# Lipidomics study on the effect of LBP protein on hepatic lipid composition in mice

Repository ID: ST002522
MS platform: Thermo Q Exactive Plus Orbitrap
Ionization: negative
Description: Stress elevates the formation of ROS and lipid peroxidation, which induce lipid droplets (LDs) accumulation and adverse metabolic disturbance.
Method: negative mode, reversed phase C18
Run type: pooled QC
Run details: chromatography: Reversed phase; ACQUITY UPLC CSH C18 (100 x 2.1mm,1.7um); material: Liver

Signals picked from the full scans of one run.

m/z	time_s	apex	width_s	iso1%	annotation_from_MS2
1061.673	128	1.1e6	12	58
452.275	129	6.1e7	11	24
566.343	129	2.3e7	15	32	LPC 18:1, C26H52NO7P [M+HCOO]-
947.606	129	1.7e6	8	55
520.262	132	4.3e6	12	23
634.330	132	1.5e6	20	36	C28H54NNaO11P-
478.291	136	3.6e7	11	27
599.317	138	2.5e7	11	29
667.304	138	1.1e6	12	36
546.278	139	3.3e6	12	28	C24H46NNaO9P-
614.266	140	1.0e6	12	28
316.737	143	1.4e6	36	-
554.343	144	1.8e6	12	28
655.418	146	1.8e6	12	40
466.291	154	1.2e6	11	25	LPE 17:0, C22H46NO7P [M-H]-
694.426	159	1.7e6	15	34	C34H65NO11P-
256.953	173	1.1e6	82	-
568.358	175	7.5e7	11	32
636.346	175	7.6e6	12	32
1091.719	175	2.0e6	10	49
508.337	175	1.9e6	12	26	C25H51NO7P-
698.315	175	1.6e6	12	35
704.333	176	2.6e6	12	34
395.217	179	1.2e6	7	27
328.234	180	2.1e6	15	-
594.374	180	1.2e6	11	37	LPC 20:1, C28H56NO7P [M+HCOO]-
224.801	180	1.1e6	26	-
1003.669	183	1.2e6	10	57
548.293	186	1.2e7	12	29
961.621	186	1.8e6	8	58	C46H95N2O14P2-
678.251	186	1.6e6	14	30
983.603	186	1.4e6	10	61
580.231	186	1.1e6	12	32
480.306	187	1.8e8	11	26
616.281	187	3.8e6	12	27
610.264	187	2.2e6	11	25
327.231	188	1.0e7	14	-	C22H31O2-
265.146	188	2.8e6	23	12
684.268	188	1.5e6	15	34
506.322	190	2.5e6	11	32
206.971	190	1.3e6	131	-
303.231	198	8.5e6	11	22	C20H31O2-
449.160	198	1.3e6	9	25
378.916	199	1.2e6	67	8
242.942	201	1.1e6	155	6
279.231	214	1.4e6	11	19
465.301	250	2.4e7	12	30
533.288	252	3.3e6	12	30
596.390	256	1.2e6	12	33	LPC 20:0, C28H58NO7P [M+HCOO]-
508.337	274	1.4e6	10	28	LPE 20:0, C25H52NO7P [M-H]-
265.146	275	1.8e6	26	14
467.317	276	1.1e6	9	34
281.247	289	2.0e6	14	19
736.515	317	2.6e6	8	47
865.497	356	1.5e7	8	55
933.485	356	1.5e6	8	58
443.244	356	1.1e6	7	30
605.403	367	2.9e6	8	39
791.483	367	1.1e6	8	53	PG 38:7, C44H73O10P [M-H]-
841.498	372	3.3e6	8	53	PG 42:10, C48H75O10P [M-H]-
913.578	376	1.4e6	5	68
265.146	376	1.3e6	11	14
867.513	376	1.3e6	7	57	PG 44:11, C50H77O10P [M-H]-
915.593	378	3.7e6	7	62
961.600	378	3.4e6	5	62
951.571	378	3.2e6	5	65
978.590	378	1.0e6	7	73
602.443	380	2.8e6	8	35	C33H64NO6S-
560.432	380	1.6e6	7	36
817.498	382	9.6e6	7	51
885.485	382	1.2e6	7	51	C47H75NaO12P-
604.458	391	5.3e6	8	37
764.546	393	3.7e6	7	52
793.498	398	2.0e6	7	56
867.513	401	2.8e6	7	57	PG 44:11, C50H77O10P [M-H]-
316.737	401	1.9e6	67	-
843.513	401	1.3e6	7	52	PG 42:9, C48H77O10P [M-H]-
574.448	408	7.5e6	7	35
616.458	408	1.5e6	8	39
769.498	409	2.2e6	7	47	C42H74O10P-
855.498	410	1.4e6	8	44	PI 36:5, C45H77O13P [M-H]-
618.474	419	5.6e6	7	40	C34H68NO6S-
574.448	419	3.8e6	7	36
831.498	421	1.1e6	10	46
881.514	425	2.0e6	7	52	PI 38:6, C47H79O13P [M-H]-
855.498	427	2.2e6	7	50
822.524	430	1.7e6	11	48
872.540	432	1.2e6	11	59	PC 40:9, C48H78NO8P [M+HCOO]-
819.514	434	1.7e7	7	50
887.500	434	2.3e6	7	49
604.458	434	1.1e6	7	36
922.556	439	1.4e6	6	62	PC 44:12, C52H80NO8P [M+HCOO]-
618.474	439	1.2e6	7	40
784.488	442	1.1e6	15	-	PE 40:9, C45H72NO8P [M-H]-
850.544	444	1.2e6	10	31
831.498	448	1.2e6	7	45	PI 34:3, C43H77O13P [M-H]-
745.499	448	1.1e6	12	46	PG 34:2, C40H75O10P [M-H]-
734.473	449	1.3e6	6	49
822.525	450	5.1e6	8	49	PC 36:6, C44H76NO8P [M+HCOO]-
795.514	452	6.6e6	7	50	PG 38:5, C44H77O10P [M-H]-
799.528	452	1.1e6	8	-
769.498	453	2.9e6	7	51
630.474	453	1.1e6	7	44
588.463	455	1.8e7	7	36
824.540	455	6.6e6	7	51	PC 36:5, C44H78NO8P [M+HCOO]-
892.526	455	1.1e6	7	51
881.513	456	1.6e7	7	52
949.501	456	1.6e6	7	60
898.555	457	1.2e7	7	55	PC 42:10, C50H80NO8P [M+HCOO]-
966.543	457	1.8e6	7	48	C52H82NNaO12P-
848.540	459	2.3e7	7	50	PC 38:7, C46H78NO8P [M+HCOO]-
655.418	459	3.5e6	7	44
916.527	460	3.1e6	8	57	C48H80NNaO12P-
984.515	460	1.2e6	7	52
771.514	462	1.5e7	7	46
839.501	462	1.1e6	7	53
1135.702	462	1.1e6	7	65
907.530	463	2.1e6	7	53	PI 40:7, C49H81O13P [M-H]-
806.493	464	2.0e7	8	50	PS 38:6, C44H74NO10P [M-H]-
632.489	464	3.7e6	7	40
745.546	464	2.0e6	7	43	SM 34:2;O2, C39H77N2O6P [M+HCOO]-
896.462	464	1.4e6	8	57
824.540	466	3.8e6	8	53	PC 36:5, C44H78NO8P [M+HCOO]-
828.475	466	2.8e6	8	50
798.525	470	5.9e6	6	47	PC 34:4, C42H76NO8P [M+HCOO]-
832.509	470	1.8e6	10	-
734.472	470	1.6e6	7	52	PE 36:6, C41H70NO8P [M-H]-
993.488	473	1.2e6	7	59
857.513	474	1.7e8	8	50
874.555	474	2.3e7	10	55
925.501	474	6.2e6	7	50
214.378	474	2.0e6	8	16
942.543	474	1.9e6	11	51
231.930	474	1.5e6	19	-
736.488	474	1.3e6	8	37	PE 36:5, C41H72NO8P [M-H]-
1716.032	474	1.2e6	6	94
810.504	477	3.4e6	5	53	PE 42:10, C47H74NO8P [M-H]-
760.488	478	3.1e7	5	46
824.540	478	2.5e7	7	51	PC 36:5, C44H78NO8P [M+HCOO]-
892.527	478	2.2e6	8	51	C46H80NNaO12P-
828.475	478	2.1e6	8	55	C44H72NNaO10P-
821.529	479	6.8e6	7	51	PG 40:6, C46H79O10P [M-H]-
797.529	479	3.6e6	7	-	PG 38:4, C44H79O10P [M-H]-
883.529	481	9.1e7	7	52
848.540	481	8.0e6	7	52	PC 38:7, C46H78NO8P [M+HCOO]-
951.516	481	3.4e6	8	56	C48H81NaO15P-
602.479	481	1.4e6	8	41
220.882	481	1.0e6	7	-
774.524	482	1.0e7	8	48	PC 32:2, C40H76NO8P [M+HCOO]-
833.514	485	6.5e7	7	48	PI 34:2, C43H79O13P [M-H]-
782.493	485	1.4e7	8	47	PS 36:4, C42H74NO10P [M-H]-
901.500	485	3.5e6	7	44	C44H79NaO15P-
804.475	485	1.3e6	8	46
836.539	488	4.4e6	6	51
719.483	488	2.0e6	7	41	PG 32:1, C38H73O10P [M-H]-
877.210	488	1.9e6	6	78
808.508	489	2.5e6	10	56	PS 38:5, C44H76NO10P [M-H]-
800.540	490	5.0e7	7	47	PC 34:3, C42H78NO8P [M+HCOO]-
859.529	490	2.0e7	7	51
868.527	490	4.0e6	7	46
769.498	490	2.6e6	5	43	PG 36:4, C42H75O10P [M-H]-
900.571	490	1.3e6	8	55	PC 42:9, C50H82NO8P [M+HCOO]-
850.555	493	6.8e7	8	53	PC 38:6, C46H80NO8P [M+HCOO]-
786.503	493	1.5e7	8	53
918.542	493	3.8e6	8	54	C48H82NNaO12P-
733.546	493	2.5e6	8	44
862.554	494	1.6e6	9	49
824.540	496	3.8e7	7	49	PC 36:5, C44H78NO8P [M+HCOO]-
892.527	496	2.3e6	8	61	C46H80NNaO12P-
736.488	497	3.7e7	7	45
804.475	499	3.1e6	7	43
760.488	500	1.1e7	7	50
602.479	500	4.5e6	7	36
823.545	500	3.1e6	7	-
745.498	501	2.0e7	7	44
316.737	501	1.3e6	7	-
265.146	501	1.3e6	5	-
224.802	501	1.3e6	7	-
249.976	501	1.1e6	8	-
927.517	501	1.1e6	7	46	C46H81NaO15P-
859.529	503	2.2e7	7	48
694.426	503	1.2e6	7	32	C34H65NO11P-
664.415	503	1.1e6	7	44
826.556	505	6.2e7	8	52
894.542	505	4.9e6	8	51
748.487	507	5.1e6	5	44	PE 37:6, C42H72NO8P [M-H]-
812.541	507	4.5e6	7	45
771.514	507	2.5e6	8	45
885.545	508	8.1e6	7	51	PI 38:4, C47H83O13P [M-H]-
1191.763	508	2.1e6	5	76
915.594	508	1.9e6	5	61
969.605	508	1.1e6	5	63
961.600	508	1.1e6	5	50
712.488	509	1.6e7	7	43
871.529	509	1.5e7	7	50
876.571	509	5.8e6	7	62	PC 40:7, C48H82NO8P [M+HCOO]-
780.475	509	1.3e6	7	52	C40H72NNaO10P-
316.737	511	2.9e6	5	-
224.802	511	2.8e6	5	-
249.976	511	2.7e6	5	-
